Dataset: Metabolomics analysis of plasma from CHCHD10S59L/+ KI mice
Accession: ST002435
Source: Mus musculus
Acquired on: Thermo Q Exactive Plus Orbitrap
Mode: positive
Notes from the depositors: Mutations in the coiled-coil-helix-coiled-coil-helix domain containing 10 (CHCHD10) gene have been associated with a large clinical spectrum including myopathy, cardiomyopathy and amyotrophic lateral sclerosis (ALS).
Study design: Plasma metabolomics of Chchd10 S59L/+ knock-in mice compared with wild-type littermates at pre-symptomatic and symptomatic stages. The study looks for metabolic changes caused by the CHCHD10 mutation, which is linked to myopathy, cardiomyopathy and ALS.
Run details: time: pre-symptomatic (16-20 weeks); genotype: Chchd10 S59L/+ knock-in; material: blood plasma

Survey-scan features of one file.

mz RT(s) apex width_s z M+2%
224.129 837 2.8e6 5 1 -
102.055 838 4.6e6 3 - -
302.020 838 3.8e6 9 - -
292.970 839 3.5e6 3 - -
347.014 839 2.7e6 9 - -
295.103 839 4.5e7 5 - -
161.064 839 6.6e6 5 - -
102.055 840 5.3e6 2 - -
132.066 840 3.0e7 3 1 -
160.061 840 1.0e8 5 - -
296.106 840 4.5e6 5 - -
114.055 840 4.4e6 5 - -
293.098 840 2.5e9 5 1 -
247.093 840 1.1e7 5 1 -
346.010 841 2.7e7 9 - -
315.081 841 2.2e7 8 1 -
638.102 841 5.9e6 5 1 -
623.138 843 3.7e6 3 1 -
156.077 845 2.8e6 5 1 -
147.113 845 3.8e6 7 - -
235.093 846 1.2e8 59 1 -
217.082 848 3.5e6 38 - -
185.056 851 9.2e6 4 1 -
109.077 855 3.4e6 8 1 -
126.103 856 4.7e6 8 1 -
288.156 859 8.2e6 5 1 1
133.098 859 3.4e6 6 1 -
132.066 865 2.6e6 3 - -
132.066 873 2.7e6 2 - -
132.066 876 2.7e6 1 - -
295.151 878 2.9e6 9 - -
147.113 880 5.1e7 6 1 -
130.087 880 2.5e7 7 1 1
84.082 880 5.8e6 6 1 -
349.019 881 2.7e6 1 1 43
203.151 882 5.4e6 5 1 -
132.066 882 2.7e6 4 - -
132.066 883 3.1e6 2 - -
132.066 885 3.3e6 3 - -
132.066 890 3.5e6 7 - -
124.087 892 1.1e7 9 - -
170.093 893 4.8e7 9 1 -
132.066 894 3.4e6 1 - -
84.960 895 4.3e6 75 - -
132.066 897 3.5e6 2 - -
132.066 899 3.4e6 2 - -
309.166 900 6.9e6 11 1 -
167.013 900 1.2e7 73 - -
125.987 901 9.7e6 77 - -
189.087 901 8.5e6 89 - -
203.151 902 1.4e7 5 1 -
331.046 902 1.5e7 53 1 -
191.139 902 4.2e6 7 1 -
132.066 902 3.7e6 6 - -
192.106 908 3.2e6 10 - -
132.066 909 3.0e6 3 - -
191.103 909 4.3e7 11 - -
116.071 909 8.5e6 15 1 -
131.082 919 3.3e6 7 - -
177.087 919 2.0e8 7 1 1
102.056 919 1.9e7 7 - -
159.077 919 4.3e6 8 - -
187.072 924 2.1e7 6 1 1
161.129 926 1.4e7 6 1 -
147.113 943 1.2e7 15 1 -
170.093 944 1.2e7 9 1 -
258.111 984 2.5e8 5 1 1
104.108 985 8.4e6 5 1 -
198.124 990 6.8e6 5 1 -
315.081 995 6.2e6 54 - -
343.666 1002 9.5e6 6 2 -
175.145 1022 6.8e6 6 - -
184.074 1023 1.4e7 8 1 1
189.160 1073 4.3e7 3 1 -
242.114 1074 8.1e6 3 1 1
293.099 1079 4.8e7 35 1 2
235.093 1079 4.4e7 37 1 1
217.082 1080 2.8e6 4 1 -
315.081 1080 1.4e7 1 1 2
141.959 1107 1.3e7 2 1 6
182.986 1107 1.0e7 2 1 9
159.970 1107 6.0e6 2 1 7
113.964 1107 3.0e6 2 1 6
